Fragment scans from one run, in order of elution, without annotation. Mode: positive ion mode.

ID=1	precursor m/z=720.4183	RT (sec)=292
|m/z|RA|
|-----|-----|
|83.087|15|
|100.112|83|
|184.073|373|
|185.081|68|
|284.332|20|
|535.472|28|
|579.485|25|
|579.534|34|
|621.309|37|
|662.536|23|
|702.560|73|
|720.420|999|

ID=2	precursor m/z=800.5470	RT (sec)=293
|m/z|RA|
|-----|-----|
|184.073|897|
|311.259|48|
|339.290|109|
|341.305|45|
|375.288|43|
|517.391|110|
|623.506|66|
|640.399|143|
|641.516|506|
|659.526|203|
|682.442|85|
|764.522|101|
|782.556|999|

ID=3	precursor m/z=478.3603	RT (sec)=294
|m/z|RA|
|-----|-----|
|116.968|158|
|195.036|999|
|284.331|408|
|478.360|246|

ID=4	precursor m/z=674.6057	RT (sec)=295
|m/z|RA|
|-----|-----|
|184.072|63|
|284.331|999|
|674.606|176|

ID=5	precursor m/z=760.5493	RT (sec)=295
|m/z|RA|
|-----|-----|
|184.072|161|
|339.293|18|
|341.306|23|
|439.348|11|
|580.344|8|
|601.516|192|
|619.489|26|
|724.486|9|
|742.536|192|
|760.553|999|

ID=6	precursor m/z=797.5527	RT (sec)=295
|m/z|RA|
|-----|-----|
|184.073|38|
|264.268|59|
|502.491|19|
|502.510|19|
|520.507|108|
|614.466|28|
|614.490|83|
|638.504|20|
|656.509|32|
|682.567|373|
|700.570|147|
|738.445|20|
|738.473|67|
|762.504|22|
|779.538|41|
|780.536|200|
|797.543|999|

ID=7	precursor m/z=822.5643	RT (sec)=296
|m/z|RA|
|-----|-----|
|184.074|44|
|339.288|11|
|564.344|6|
|639.498|105|
|663.494|19|
|681.508|29|
|724.566|13|
|761.500|7|
|763.492|101|
|779.486|20|
|804.547|81|
|819.917|7|
|822.557|999|

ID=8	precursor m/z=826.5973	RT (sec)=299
|m/z|RA|
|-----|-----|
|184.073|135|
|549.491|103|
|641.523|15|
|643.519|24|
|667.528|20|
|808.583|359|
|809.524|21|
|826.589|999|

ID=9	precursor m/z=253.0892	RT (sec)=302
|m/z|RA|
|-----|-----|
|59.063|440|
|116.968|796|
|134.978|70|
|195.037|999|
|253.092|103|

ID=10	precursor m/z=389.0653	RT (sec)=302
|m/z|RA|
|-----|-----|
|116.968|300|
|134.979|47|
|195.037|999|
|371.055|195|
|389.067|72|

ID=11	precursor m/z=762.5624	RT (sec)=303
|m/z|RA|
|-----|-----|
|184.073|147|
|185.076|9|
|313.271|11|
|339.295|37|
|508.336|11|
|547.473|9|
|573.491|195|
|577.517|16|
|603.519|78|
|621.504|55|
|621.551|12|
|726.501|11|
|727.548|8|
|744.497|10|
|744.554|120|
|745.507|17|
|745.528|8|
|762.564|999|

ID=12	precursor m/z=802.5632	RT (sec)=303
|m/z|RA|
|-----|-----|
|184.074|480|
|643.527|41|
|784.586|999|

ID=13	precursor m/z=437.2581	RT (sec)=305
|m/z|RA|
|-----|-----|
|59.063|538|
|71.092|59|
|85.105|39|
|100.113|91|
|113.066|45|
|116.972|35|
|127.151|48|
|149.024|333|
|150.027|209|
|184.070|116|
|195.037|197|
|196.036|22|
|256.964|531|
|276.168|240|
|335.184|59|
|392.305|63|
|407.268|108|
|420.299|66|
|420.320|274|
|437.261|999|

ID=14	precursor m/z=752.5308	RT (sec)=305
|m/z|RA|
|-----|-----|
|59.063|85|
|184.072|299|
|255.215|100|
|284.331|53|
|298.280|45|
|299.257|769|
|311.261|132|
|327.294|385|
|338.206|77|
|339.291|999|
|558.375|49|
|563.482|102|
|563.508|81|
|611.504|800|
|699.489|55|
|717.500|91|
|717.522|41|
|734.507|127|
|734.557|106|
|735.523|411|

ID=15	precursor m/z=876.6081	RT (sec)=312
|m/z|RA|
|-----|-----|
|313.275|49|
|377.307|90|
|385.275|70|
|599.505|999|
|859.541|177|

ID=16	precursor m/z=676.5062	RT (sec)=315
|m/z|RA|
|-----|-----|
|125.000|41|
|184.074|999|
|185.077|288|
|658.537|59|

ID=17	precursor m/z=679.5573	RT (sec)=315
|m/z|RA|
|-----|-----|
|125.000|18|
|184.074|272|
|185.078|113|
|186.078|99|
|187.080|74|
|659.539|14|
|661.541|14|
|676.552|18|
|679.551|999|

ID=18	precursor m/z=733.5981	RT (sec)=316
|m/z|RA|
|-----|-----|
|184.074|356|
|675.548|999|
|733.590|283|

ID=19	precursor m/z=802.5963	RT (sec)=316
|m/z|RA|
|-----|-----|
|184.074|170|
|185.077|11|
|325.277|13|
|327.295|11|
|339.290|60|
|349.278|35|
|363.290|14|
|643.522|34|
|661.538|16|
|784.585|270|
|785.532|23|
|802.590|999|

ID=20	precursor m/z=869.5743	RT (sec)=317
|m/z|RA|
|-----|-----|
|184.073|214|
|675.544|999|
|869.562|399|

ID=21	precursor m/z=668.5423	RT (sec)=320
|m/z|RA|
|-----|-----|
|59.065|19|
|95.087|16|
|100.112|41|
|165.125|27|
|167.158|16|
|213.113|61|
|277.219|42|
|284.333|21|
|313.270|70|
|313.283|52|
|320.217|30|
|339.289|190|
|351.252|23|
|369.255|24|
|377.269|36|
|386.324|33|
|387.198|16|
|451.381|27|
|479.377|146|
|493.383|92|
|495.360|28|
|519.389|19|
|519.410|228|
|610.483|170|
|615.458|21|
|615.501|202|
|633.518|391|
|650.523|21|
|651.524|32|
|668.544|999|

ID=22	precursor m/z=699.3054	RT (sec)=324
|m/z|RA|
|-----|-----|
|146.982|45|
|184.073|727|
|195.039|47|
|327.281|42|
|342.309|62|
|494.493|68|
|514.469|116|
|515.456|76|
|515.476|145|
|516.469|440|
|540.472|60|
|558.462|285|
|638.455|84|
|639.470|120|
|640.462|999|
|664.523|99|
|675.535|60|
|675.561|40|
|678.509|133|
|679.504|140|
|679.529|67|
|682.510|54|
|697.276|54|
|697.528|122|

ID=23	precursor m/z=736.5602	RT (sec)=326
|m/z|RA|
|-----|-----|
|184.073|204|
|311.259|78|
|595.473|999|
|678.508|583|

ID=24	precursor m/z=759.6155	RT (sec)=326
|m/z|RA|
|-----|-----|
|184.073|296|
|618.517|56|
|701.559|999|
|759.609|96|

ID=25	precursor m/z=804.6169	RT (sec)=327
|m/z|RA|
|-----|-----|
|184.073|163|
|185.078|8|
|195.037|7|
|325.274|44|
|327.289|10|
|337.276|11|
|339.291|34|
|351.291|34|
|363.290|12|
|365.307|42|
|621.482|7|
|645.486|8|
|645.528|8|
|663.494|29|
|746.536|12|
|746.564|8|
|761.481|13|
|769.555|11|
|786.510|14|
|786.599|108|
|787.549|41|
|802.058|7|
|804.609|999|

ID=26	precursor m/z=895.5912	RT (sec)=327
|m/z|RA|
|-----|-----|
|184.074|195|
|701.559|999|

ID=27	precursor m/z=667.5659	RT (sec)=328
|m/z|RA|
|-----|-----|
|59.062|111|
|195.037|62|
|237.083|124|
|293.192|13|
|293.208|26|
|294.211|34|
|312.268|21|
|313.274|48|
|314.279|34|
|327.066|17|
|339.293|26|
|340.294|40|
|340.365|14|
|367.245|27|
|368.260|25|
|609.491|29|
|614.489|42|
|632.392|18|
|632.497|321|
|649.475|47|
|650.502|47|
|667.558|999|

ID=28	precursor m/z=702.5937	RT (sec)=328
|m/z|RA|
|-----|-----|
|184.074|999|
|185.077|220|
|684.554|46|

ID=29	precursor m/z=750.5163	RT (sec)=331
|m/z|RA|
|-----|-----|
|146.982|9|
|184.073|70|
|185.077|5|
|313.270|5|
|314.277|6|
|339.293|8|
|340.296|6|
|496.342|8|
|545.458|17|
|564.499|7|
|565.509|29|
|567.440|121|
|691.431|124|
|692.525|13|
|750.512|999|

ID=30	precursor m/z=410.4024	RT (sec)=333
|m/z|RA|
|-----|-----|
|71.088|36|
|113.135|43|
|115.077|33|
|149.024|555|
|167.035|63|
|184.072|51|
|195.050|25|
|261.154|79|
|279.160|22|
|364.400|25|
|380.386|26|
|392.368|26|
|392.422|202|
|392.437|79|
|393.229|186|
|393.320|97|
|410.403|999|

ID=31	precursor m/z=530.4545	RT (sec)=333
|m/z|RA|
|-----|-----|
|167.069|113|
|431.354|999|
|530.459|361|

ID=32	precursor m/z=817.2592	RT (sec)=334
|m/z|RA|
|-----|-----|
|59.062|104|
|184.074|104|
|339.291|999|
|340.291|648|
|363.290|768|
|364.291|627|
|366.310|53|
|627.531|114|
|628.535|103|
|763.537|48|
|764.541|45|
|782.536|201|
|782.574|46|
|799.537|133|
|799.575|53|
|800.550|497|
|817.254|733|

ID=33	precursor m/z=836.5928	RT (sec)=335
|m/z|RA|
|-----|-----|
|184.074|147|
|651.528|85|
|778.537|999|

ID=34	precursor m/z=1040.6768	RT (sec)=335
|m/z|RA|
|-----|-----|
|264.269|65|
|506.490|102|
|518.497|209|
|536.504|747|
|554.518|184|
|698.561|93|
|846.557|95|
|860.617|214|
|878.635|40|
|1022.659|999|
|1040.674|983|

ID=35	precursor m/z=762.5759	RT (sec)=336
|m/z|RA|
|-----|-----|
|184.074|228|
|704.525|999|
|762.572|284|

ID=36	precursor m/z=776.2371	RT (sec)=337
|m/z|RA|
|-----|-----|
|184.073|607|
|223.063|62|
|267.001|108|
|281.052|190|
|297.084|73|
|339.289|881|
|340.295|708|
|341.018|191|
|355.072|430|
|371.101|467|
|389.111|58|
|415.041|53|
|429.089|260|
|445.120|231|
|496.357|40|
|503.111|200|
|519.144|74|
|587.517|51|
|593.454|103|
|593.486|49|
|604.538|53|
|717.446|99|
|717.537|69|
|718.525|37|
|741.190|182|
|758.536|55|
|758.572|66|
|776.233|999|

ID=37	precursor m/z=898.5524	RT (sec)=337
|m/z|RA|
|-----|-----|
|184.074|126|
|704.526|999|
|898.554|238|

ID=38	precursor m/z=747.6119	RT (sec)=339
|m/z|RA|
|-----|-----|
|184.074|388|
|689.561|999|
|747.605|349|

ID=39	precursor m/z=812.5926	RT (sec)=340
|m/z|RA|
|-----|-----|
|184.074|190|
|627.536|516|
|754.539|999|

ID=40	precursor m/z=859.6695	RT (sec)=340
|m/z|RA|
|-----|-----|
|184.072|103|
|625.520|999|
|783.578|87|
|801.590|236|
|842.511|173|
|859.661|593|

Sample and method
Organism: Homo sapiens
Sample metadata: material: cultured liver cells; method: positive mode QTOF; strain: HepG2
Title: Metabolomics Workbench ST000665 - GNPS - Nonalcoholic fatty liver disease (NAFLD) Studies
